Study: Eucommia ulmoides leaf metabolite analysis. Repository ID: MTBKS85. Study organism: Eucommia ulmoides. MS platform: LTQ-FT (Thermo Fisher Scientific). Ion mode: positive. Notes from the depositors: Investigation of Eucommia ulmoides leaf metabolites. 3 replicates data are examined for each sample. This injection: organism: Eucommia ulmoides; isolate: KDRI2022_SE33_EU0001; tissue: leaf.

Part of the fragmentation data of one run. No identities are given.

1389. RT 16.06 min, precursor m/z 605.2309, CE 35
302.974 ... 62
364.218 ... 4
393.320 ... 100
394.436 ... 5
436.255 ... 3
439.071 ... 10
475.378 ... 11
486.527 ... 11
500.408 ... 12
501.547 ... 26
531.871 ... 30
559.025 ... 5
560.520 ... 21
576.974 ... 7

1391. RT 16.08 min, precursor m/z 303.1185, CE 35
145.101 ... 6
146.129 ... 13
163.115 ... 100

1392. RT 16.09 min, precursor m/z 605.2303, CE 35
303.139 ... 100
336.980 ... 10
367.300 ... 16
393.248 ... 66
394.407 ... 22
409.363 ... 10
410.876 ... 9
413.408 ... 7
475.430 ... 18
501.467 ... 9
517.171 ... 15
531.586 ... 28
583.712 ... 14

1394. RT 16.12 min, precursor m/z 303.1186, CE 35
145.079 ... 6
146.136 ... 12
163.060 ... 100

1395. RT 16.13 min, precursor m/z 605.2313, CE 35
302.906 ... 100
393.236 ... 83
394.016 ... 11
394.986 ... 8
400.186 ... 6
410.478 ... 10
437.660 ... 11
492.354 ... 19
499.216 ... 11
501.334 ... 23
502.080 ... 7
573.306 ... 9
590.178 ... 10

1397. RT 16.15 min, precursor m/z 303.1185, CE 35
145.056 ... 6
146.111 ... 14
163.069 ... 100

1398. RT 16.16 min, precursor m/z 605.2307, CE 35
302.724 ... 49
361.308 ... 10
363.259 ... 10
393.388 ... 100
395.328 ... 12
409.299 ... 28
426.993 ... 13
431.493 ... 10
444.115 ... 10
485.484 ... 27
501.322 ... 14
502.417 ... 13
531.489 ... 25
583.280 ... 32

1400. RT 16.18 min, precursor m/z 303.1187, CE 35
145.079 ... 6
146.094 ... 11
163.070 ... 100

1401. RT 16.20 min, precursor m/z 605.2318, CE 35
217.172 ... 4
251.284 ... 3
302.962 ... 65
361.062 ... 13
393.268 ... 100
394.276 ... 8
395.201 ... 22
531.313 ... 4
582.869 ... 11
587.546 ... 22

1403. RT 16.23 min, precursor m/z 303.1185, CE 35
145.093 ... 6
146.124 ... 13
163.046 ... 100

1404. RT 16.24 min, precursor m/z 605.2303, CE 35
224.958 ... 5
231.225 ... 4
302.987 ... 100
393.315 ... 96
396.343 ... 14
474.746 ... 5
525.583 ... 7
596.702 ... 16

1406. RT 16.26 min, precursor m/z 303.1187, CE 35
145.075 ... 6
146.106 ... 12
163.068 ... 100

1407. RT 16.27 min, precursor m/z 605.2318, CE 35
226.213 ... 6
303.097 ... 100
392.965 ... 33
394.311 ... 7
460.733 ... 10
500.482 ... 16
531.422 ... 17
556.514 ... 11
574.366 ... 3

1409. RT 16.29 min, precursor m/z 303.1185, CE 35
145.046 ... 6
146.025 ... 13
163.087 ... 100

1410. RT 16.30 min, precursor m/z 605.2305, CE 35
288.795 ... 3
303.094 ... 100
393.293 ... 52
394.353 ... 8
474.904 ... 18
531.188 ... 12
560.152 ... 5
582.700 ... 14

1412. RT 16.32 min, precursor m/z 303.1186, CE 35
145.064 ... 6
146.115 ... 12
163.071 ... 100

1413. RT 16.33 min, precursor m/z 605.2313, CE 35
285.707 ... 4
303.020 ... 100
367.285 ... 10
393.218 ... 61
394.722 ... 4
474.692 ... 6
500.292 ... 4
501.412 ... 9
531.901 ... 34
586.411 ... 7

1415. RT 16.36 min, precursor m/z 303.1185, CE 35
145.084 ... 6
146.122 ... 13
163.059 ... 100

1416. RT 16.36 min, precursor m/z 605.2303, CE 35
303.077 ... 92
322.142 ... 13
369.784 ... 6
393.356 ... 100
413.418 ... 10
418.871 ... 6
461.470 ... 12
474.977 ... 15
478.014 ... 6
529.367 ... 18
531.509 ... 86
560.061 ... 7
573.334 ... 25
587.101 ... 7

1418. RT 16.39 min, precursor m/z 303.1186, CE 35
145.095 ... 6
146.070 ... 11
163.088 ... 100

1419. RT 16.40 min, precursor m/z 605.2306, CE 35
303.118 ... 100
393.352 ... 39
394.223 ... 12
395.055 ... 5
402.319 ... 5
415.385 ... 12
452.555 ... 5
531.821 ... 32
543.461 ... 7
545.952 ... 5
560.281 ... 6
563.169 ... 7
587.602 ... 7
596.777 ... 13

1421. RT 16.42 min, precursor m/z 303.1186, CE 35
145.098 ... 6
146.141 ... 12
163.056 ... 100

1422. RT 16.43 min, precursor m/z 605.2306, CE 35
302.183 ... 15
303.136 ... 74
361.440 ... 10
393.114 ... 100
394.404 ... 22
417.139 ... 8
484.474 ... 17
485.306 ... 8
489.925 ... 8
501.376 ... 14
546.305 ... 12
575.375 ... 20
578.712 ... 7
587.077 ... 16

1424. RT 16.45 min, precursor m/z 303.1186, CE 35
145.097 ... 6
146.065 ... 12
163.054 ... 100

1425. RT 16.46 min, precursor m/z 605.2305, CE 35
302.719 ... 9
367.274 ... 6
393.307 ... 100
394.273 ... 18
395.212 ... 11
400.469 ... 5
413.147 ... 5
501.243 ... 23
529.055 ... 11
545.028 ... 11
560.012 ... 5
561.590 ... 9
587.464 ... 5
588.083 ... 7

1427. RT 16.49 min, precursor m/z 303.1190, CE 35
145.080 ... 7
146.044 ... 12
163.068 ... 100

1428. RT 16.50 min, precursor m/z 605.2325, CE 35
305.083 ... 4
361.247 ... 12
367.262 ... 15
393.335 ... 100
395.342 ... 5
409.354 ... 6
443.168 ... 6
485.192 ... 9
500.288 ... 11
501.261 ... 19
525.793 ... 6
531.251 ... 4
574.504 ... 3
587.556 ... 5

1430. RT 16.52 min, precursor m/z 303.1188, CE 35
145.091 ... 5
146.077 ... 9
163.109 ... 100

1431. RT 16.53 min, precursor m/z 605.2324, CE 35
393.339 ... 100
409.224 ... 18
443.335 ... 8
460.258 ... 6
500.312 ... 8
501.351 ... 35
507.356 ... 6
516.722 ... 8
519.565 ... 6
529.291 ... 14
531.296 ... 16
559.310 ... 6
573.233 ... 6
587.115 ... 31

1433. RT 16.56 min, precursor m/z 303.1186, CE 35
145.079 ... 6
146.054 ... 13
163.092 ... 100

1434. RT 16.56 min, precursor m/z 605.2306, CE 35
305.298 ... 10
361.365 ... 10
393.294 ... 100
443.132 ... 16
449.739 ... 10
459.940 ... 18
474.431 ... 16
500.321 ... 14
501.372 ... 14
525.431 ... 12
529.048 ... 24
535.120 ... 13
587.134 ... 28
588.189 ... 12

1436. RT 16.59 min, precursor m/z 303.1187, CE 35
145.111 ... 5
146.092 ... 11
163.097 ... 100

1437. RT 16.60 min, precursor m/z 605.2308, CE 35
305.194 ... 9
366.378 ... 11
393.208 ... 100
394.309 ... 14
442.968 ... 11
454.134 ... 10
474.897 ... 10
500.399 ... 18
501.336 ... 41
531.352 ... 11
534.873 ... 10
563.339 ... 10
587.067 ... 14
588.380 ... 14

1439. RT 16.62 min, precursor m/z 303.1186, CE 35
145.086 ... 6
146.072 ... 12
163.095 ... 100

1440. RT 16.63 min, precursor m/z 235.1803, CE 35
86.114 ... 100

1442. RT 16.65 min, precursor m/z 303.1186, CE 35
145.086 ... 6
146.076 ... 12
163.062 ... 100

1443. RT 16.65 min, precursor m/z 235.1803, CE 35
86.101 ... 100

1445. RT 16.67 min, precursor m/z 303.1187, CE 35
145.083 ... 6
146.070 ... 13
163.052 ... 100

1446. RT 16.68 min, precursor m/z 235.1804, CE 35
86.099 ... 100

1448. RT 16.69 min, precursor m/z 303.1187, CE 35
145.071 ... 5
146.079 ... 12
163.075 ... 100

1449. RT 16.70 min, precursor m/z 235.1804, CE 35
86.083 ... 100

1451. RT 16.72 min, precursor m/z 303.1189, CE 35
145.089 ... 6
146.073 ... 12
163.055 ... 100

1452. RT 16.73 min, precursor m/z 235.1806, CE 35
86.106 ... 100

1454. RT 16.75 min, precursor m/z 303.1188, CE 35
145.095 ... 6
146.073 ... 12
163.053 ... 100

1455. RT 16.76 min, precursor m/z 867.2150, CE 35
289.125 ... 13
301.094 ... 15
407.149 ... 15
409.117 ... 45
425.041 ... 13
427.069 ... 32
517.222 ... 34
535.103 ... 19
559.083 ... 13
577.097 ... 39
578.996 ... 100
589.058 ... 16
697.103 ... 61
715.052 ... 57

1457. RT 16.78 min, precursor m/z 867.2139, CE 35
289.119 ... 13
301.146 ... 19
407.168 ... 13
409.115 ... 41
425.058 ... 15
427.093 ... 34
517.140 ... 31
535.055 ... 22
576.994 ... 37
579.019 ... 100
589.075 ... 14
697.046 ... 64
699.151 ... 12
715.131 ... 51

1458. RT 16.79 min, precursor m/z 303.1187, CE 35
145.082 ... 6
146.058 ... 13
163.069 ... 100

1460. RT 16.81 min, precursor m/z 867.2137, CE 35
287.162 ... 12
291.077 ... 14
301.105 ... 17
409.117 ... 46
425.070 ... 14
427.104 ... 32
451.019 ... 12
517.222 ... 31
535.111 ... 27
577.005 ... 44
579.007 ... 100
589.085 ... 17
697.176 ... 69
715.034 ... 69

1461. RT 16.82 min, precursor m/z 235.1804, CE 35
86.086 ... 100

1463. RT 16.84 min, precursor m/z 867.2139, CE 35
301.105 ... 15
407.170 ... 13
409.127 ... 40
425.137 ... 12
427.024 ... 32
517.134 ... 35
535.120 ... 21
559.131 ... 12
577.024 ... 44
579.005 ... 100
589.134 ... 14
697.082 ... 61
699.142 ... 12
715.115 ... 59

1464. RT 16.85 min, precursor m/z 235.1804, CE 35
86.089 ... 100

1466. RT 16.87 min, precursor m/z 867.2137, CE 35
289.142 ... 14
291.145 ... 12
301.075 ... 16
407.201 ... 13
409.149 ... 44
427.086 ... 33
517.210 ... 33
535.037 ... 21
559.072 ... 12
576.997 ... 46
579.006 ... 100
589.155 ... 15
697.087 ... 62
715.061 ... 63

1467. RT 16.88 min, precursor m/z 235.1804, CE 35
86.084 ... 100

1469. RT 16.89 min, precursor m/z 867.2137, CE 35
289.042 ... 15
291.182 ... 13
301.142 ... 15
407.192 ... 14
409.196 ... 41
425.071 ... 12
427.046 ... 36
517.130 ... 37
535.094 ... 20
577.062 ... 38
579.075 ... 100
589.057 ... 13
697.152 ... 63
715.110 ... 63

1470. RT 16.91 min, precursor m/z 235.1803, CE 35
86.090 ... 100

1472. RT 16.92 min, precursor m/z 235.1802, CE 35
86.098 ... 100

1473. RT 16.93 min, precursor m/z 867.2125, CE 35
289.068 ... 14
301.074 ... 14
407.195 ... 13
409.121 ... 41
425.069 ... 14
427.009 ... 30
517.109 ... 33
535.130 ... 21
577.034 ... 40
578.981 ... 100
589.113 ... 14
697.158 ... 64
699.189 ... 14
715.050 ... 50

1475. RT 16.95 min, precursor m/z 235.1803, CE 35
86.095 ... 100

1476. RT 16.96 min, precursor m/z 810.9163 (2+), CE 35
665.836 ... 10
666.565 ... 7
679.796 ... 30
680.503 ... 27
722.623 ... 13
736.616 ... 100
737.426 ... 9
788.087 ... 20
793.120 ... 9
1065.424 ... 7
1066.466 ... 4
1164.526 ... 17
1165.560 ... 9
1221.518 ... 8

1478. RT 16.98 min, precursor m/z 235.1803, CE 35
86.079 ... 100
